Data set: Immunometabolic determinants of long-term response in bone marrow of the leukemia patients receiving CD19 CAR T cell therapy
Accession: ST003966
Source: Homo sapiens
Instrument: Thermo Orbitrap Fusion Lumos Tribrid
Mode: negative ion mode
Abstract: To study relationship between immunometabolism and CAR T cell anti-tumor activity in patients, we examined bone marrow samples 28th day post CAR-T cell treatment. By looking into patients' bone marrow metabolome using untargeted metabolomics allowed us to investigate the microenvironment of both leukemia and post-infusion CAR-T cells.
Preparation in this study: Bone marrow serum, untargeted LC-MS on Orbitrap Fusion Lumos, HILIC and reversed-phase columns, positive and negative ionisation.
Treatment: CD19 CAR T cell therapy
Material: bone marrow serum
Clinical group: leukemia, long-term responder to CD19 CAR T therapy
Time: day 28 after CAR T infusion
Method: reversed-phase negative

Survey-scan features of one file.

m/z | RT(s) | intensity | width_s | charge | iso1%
537.019 | 528 | 2.0e5 | 5 | - | -
495.260 | 529 | 1.1e6 | 3 | - | -
535.023 | 529 | 2.2e5 | 6 | - | -
121.066 | 530 | 1.1e6 | 3 | - | -
391.285 | 530 | 9.6e5 | 2 | - | -
437.291 | 530 | 8.2e5 | 2 | - | -
525.107 | 530 | 8.0e5 | 3 | - | -
561.156 | 530 | 4.1e5 | 5 | - | -
307.028 | 530 | 3.5e5 | 5 | - | -
629.331 | 530 | 9.6e5 | 3 | - | -
241.145 | 530 | 4.3e5 | 2 | - | -
299.187 | 530 | 3.8e5 | 12 | - | -
483.141 | 530 | 3.4e5 | 5 | - | -
152.117 | 530 | 2.4e5 | 23 | - | -
342.983 | 531 | 6.4e5 | 5 | - | -
175.025 | 531 | 5.7e5 | 3 | - | -
339.026 | 531 | 3.8e5 | 46 | - | -
491.286 | 531 | 3.1e5 | 9 | - | -
478.198 | 531 | 6.4e5 | 2 | - | -
227.129 | 531 | 6.0e5 | 2 | - | -
351.045 | 531 | 3.9e5 | 41 | - | -
307.019 | 532 | 6.5e5 | 24 | - | -
327.218 | 532 | 3.6e5 | 8 | - | -
542.337 | 533 | 7.0e5 | 49 | - | -
313.011 | 533 | 6.7e5 | 64 | - | -
327.008 | 533 | 6.2e5 | 49 | - | -
210.999 | 533 | 4.3e5 | 68 | - | -
325.202 | 533 | 2.7e5 | 2 | - | -
478.997 | 533 | 2.2e5 | 12 | - | -
363.045 | 533 | 2.2e5 | 10 | - | -
346.995 | 534 | 1.1e6 | 17 | - | -
332.998 | 534 | 1.0e6 | 49 | - | -
507.329 | 534 | 9.3e5 | 10 | - | -
204.989 | 534 | 9.1e5 | 41 | - | -
295.001 | 534 | 7.1e5 | 56 | - | -
245.003 | 534 | 6.8e5 | 51 | - | -
319.019 | 534 | 6.0e5 | 36 | - | -
188.998 | 534 | 3.4e5 | 67 | - | -
301.028 | 534 | 3.1e5 | 21 | - | -
356.979 | 534 | 2.7e5 | 5 | - | -
612.262 | 534 | 2.7e5 | 21 | - | -
143.071 | 534 | 2.6e5 | 15 | - | -
287.223 | 534 | 2.1e5 | 5 | - | -
638.278 | 534 | 2.0e5 | 5 | - | -
350.210 | 534 | 7.3e5 | 3 | - | -
469.242 | 534 | 7.2e5 | 2 | - | -
349.029 | 534 | 4.9e5 | 54 | - | -
253.145 | 534 | 4.8e5 | 2 | - | -
329.023 | 534 | 3.6e5 | 40 | - | -
596.275 | 534 | 2.6e5 | 7 | - | -
549.020 | 534 | 2.5e5 | 8 | - | -
379.001 | 535 | 1.3e6 | 49 | - | -
309.017 | 535 | 4.2e5 | 46 | - | -
422.991 | 535 | 2.0e5 | 7 | - | -
291.160 | 536 | 6.0e5 | 3 | - | -
306.982 | 536 | 3.8e5 | 24 | - | -
338.989 | 537 | 1.1e6 | 23 | - | -
459.260 | 537 | 6.9e5 | 3 | - | -
178.296 | 537 | 4.9e5 | 5 | - | -
309.171 | 537 | 4.0e5 | 2 | - | -
285.207 | 537 | 3.9e5 | 4 | - | -
383.051 | 537 | 3.5e5 | 33 | - | -
480.993 | 537 | 2.2e5 | 3 | - | -
221.155 | 537 | 1.2e6 | 2 | - | -
335.014 | 537 | 9.2e5 | 51 | - | -
407.033 | 537 | 4.2e5 | 64 | - | -
328.986 | 537 | 4.0e5 | 47 | - | -
564.328 | 537 | 3.5e5 | 9 | - | -
389.042 | 537 | 2.2e5 | 4 | - | -
409.191 | 537 | 2.2e5 | 2 | - | -
374.989 | 538 | 1.2e6 | 27 | - | -
279.158 | 538 | 9.4e5 | 2 | - | -
605.335 | 538 | 5.7e5 | 4 | - | -
429.196 | 538 | 3.2e5 | 4 | - | -
514.284 | 538 | 1.4e6 | 5 | 1 | 29
298.976 | 538 | 4.7e5 | 6 | - | -
399.046 | 538 | 2.1e5 | 17 | - | -
325.010 | 539 | 1.2e6 | 22 | - | -
251.012 | 539 | 4.2e5 | 45 | - | -
379.039 | 539 | 3.7e5 | 43 | - | -
248.080 | 539 | 2.1e5 | 10 | - | -
498.290 | 540 | 1.1e6 | 2 | - | -
353.004 | 540 | 1.1e6 | 64 | - | -
327.026 | 540 | 3.7e5 | 56 | - | -
334.977 | 540 | 3.7e5 | 18 | - | -
850.561 | 540 | 2.0e5 | 5 | - | -
269.176 | 540 | 9.7e5 | 4 | - | -
357.016 | 540 | 8.3e5 | 32 | - | -
311.013 | 540 | 6.0e5 | 69 | - | -
327.218 | 540 | 3.0e5 | 5 | - | -
533.006 | 540 | 2.4e5 | 5 | - | -
525.000 | 540 | 2.1e5 | 4 | - | -
337.010 | 541 | 1.1e6 | 37 | - | -
495.260 | 541 | 9.8e5 | 5 | - | -
369.035 | 541 | 7.9e5 | 49 | - | -
311.223 | 541 | 6.0e5 | 2 | - | -
231.005 | 541 | 5.8e5 | 49 | - | -
263.012 | 541 | 4.8e5 | 81 | - | -
341.023 | 541 | 3.7e5 | 49 | - | -
575.036 | 541 | 2.3e5 | 8 | - | -
528.264 | 541 | 2.3e5 | 7 | - | -
305.176 | 541 | 1.3e6 | 5 | - | -
511.255 | 541 | 1.2e6 | 2 | - | -
298.994 | 541 | 1.0e6 | 10 | - | -
223.134 | 541 | 8.9e5 | 3 | - | -
347.014 | 541 | 6.3e5 | 69 | - | -
391.040 | 541 | 2.7e5 | 27 | - | -
525.039 | 541 | 2.7e5 | 36 | - | -
411.046 | 542 | 3.5e5 | 47 | - | -
356.023 | 542 | 2.4e5 | 11 | - | -
309.171 | 543 | 1.0e6 | 4 | - | -
187.134 | 543 | 9.3e5 | 10 | - | -
268.985 | 543 | 7.7e5 | 50 | - | -
453.217 | 543 | 6.1e5 | 5 | - | -
216.989 | 543 | 4.9e5 | 43 | - | -
248.979 | 543 | 2.6e5 | 7 | - | -
506.349 | 543 | 1.2e6 | 2 | - | -
232.984 | 543 | 7.8e5 | 21 | - | -
366.983 | 543 | 3.6e5 | 33 | - | -
351.026 | 543 | 3.5e5 | 46 | - | -
444.276 | 544 | 8.1e5 | 5 | - | -
439.040 | 544 | 4.7e5 | 55 | - | -
367.083 | 544 | 3.1e5 | 3 | - | -
491.054 | 544 | 2.7e5 | 11 | - | -
547.042 | 544 | 2.7e5 | 28 | - | -
552.331 | 544 | 1.2e6 | 3 | - | -
281.176 | 544 | 1.1e6 | 10 | - | -
317.004 | 544 | 9.9e5 | 52 | - | -
341.233 | 544 | 4.2e5 | 4 | - | -
595.023 | 544 | 2.3e5 | 5 | - | -
575.016 | 544 | 2.2e5 | 7 | - | -
350.989 | 545 | 8.0e5 | 44 | - | -
315.254 | 545 | 5.3e5 | 6 | - | -
359.033 | 545 | 3.3e5 | 43 | - | -
463.307 | 546 | 1.2e6 | 2 | - | -
464.315 | 546 | 7.8e5 | 17 | - | -
383.032 | 546 | 3.7e5 | 48 | - | -
325.184 | 546 | 8.4e5 | 79 | - | -
399.026 | 546 | 7.7e5 | 51 | - | -
330.982 | 546 | 4.2e5 | 43 | - | -
415.058 | 546 | 3.2e5 | 27 | - | -
375.007 | 547 | 1.0e6 | 37 | - | -
331.002 | 547 | 9.3e5 | 49 | - | -
401.042 | 547 | 5.9e5 | 51 | - | -
473.218 | 547 | 5.7e5 | 2 | - | -
331.021 | 547 | 4.6e5 | 117 | - | -
356.979 | 547 | 4.5e5 | 24 | - | -
285.207 | 547 | 3.2e5 | 4 | - | -
395.051 | 547 | 2.0e5 | 7 | - | -
322.994 | 547 | 1.2e6 | 31 | - | -
411.027 | 547 | 5.8e5 | 42 | - | -
417.037 | 547 | 4.7e5 | 76 | - | -
236.996 | 548 | 7.2e5 | 63 | - | -
392.980 | 548 | 4.0e5 | 5 | - | -
243.006 | 548 | 3.2e5 | 83 | - | -
593.367 | 548 | 2.6e5 | 7 | - | -
573.020 | 548 | 2.6e5 | 6 | - | -
239.129 | 549 | 1.3e6 | 2 | - | -
343.000 | 549 | 1.3e6 | 20 | - | -
195.139 | 549 | 8.3e5 | 2 | - | -
359.014 | 549 | 6.7e5 | 47 | - | -
389.023 | 549 | 5.8e5 | 36 | - | -
405.036 | 549 | 2.7e5 | 9 | - | -
397.011 | 549 | 1.1e6 | 42 | - | -
312.992 | 549 | 7.8e5 | 43 | - | -
487.237 | 549 | 4.6e5 | 4 | - | -
381.035 | 549 | 4.5e5 | 46 | - | -
393.036 | 549 | 3.8e5 | 35 | - | -
399.046 | 549 | 2.4e5 | 4 | - | -
379.020 | 550 | 6.7e5 | 49 | - | -
431.139 | 550 | 6.3e5 | 5 | - | -
592.363 | 550 | 6.2e5 | 15 | - | -
489.037 | 550 | 5.8e5 | 62 | - | -
364.985 | 550 | 4.8e5 | 53 | - | -
424.987 | 550 | 4.1e5 | 44 | - | -
431.052 | 550 | 3.2e5 | 20 | - | -
325.029 | 550 | 2.8e5 | 52 | - | -
447.312 | 550 | 1.0e6 | 3 | - | -
391.039 | 550 | 3.0e5 | 6 | - | -
295.192 | 551 | 7.1e5 | 3 | - | -
451.201 | 551 | 3.9e5 | 3 | - | -
495.258 | 552 | 1.2e6 | 3 | - | -
433.237 | 552 | 3.8e5 | 37 | - | -
321.147 | 552 | 3.6e5 | 4 | - | -
578.264 | 552 | 3.5e5 | 7 | - | -
369.016 | 552 | 6.2e5 | 49 | - | -
341.233 | 552 | 5.8e5 | 7 | - | -
371.032 | 552 | 3.0e5 | 31 | - | -
246.981 | 552 | 2.6e5 | 10 | - | -
355.001 | 553 | 1.3e6 | 29 | - | -
367.020 | 553 | 7.2e5 | 63 | - | -
401.023 | 553 | 6.6e5 | 39 | - | -
584.357 | 553 | 6.2e5 | 2 | - | -
391.020 | 553 | 5.9e5 | 47 | - | -
423.027 | 553 | 5.0e5 | 49 | - | -
445.049 | 553 | 3.2e5 | 30 | - | -
190.993 | 553 | 2.9e5 | 9 | - | -
269.021 | 553 | 2.3e5 | 7 | - | -
397.223 | 553 | 1.2e6 | 3 | - | -
377.005 | 553 | 9.4e5 | 45 | - | -
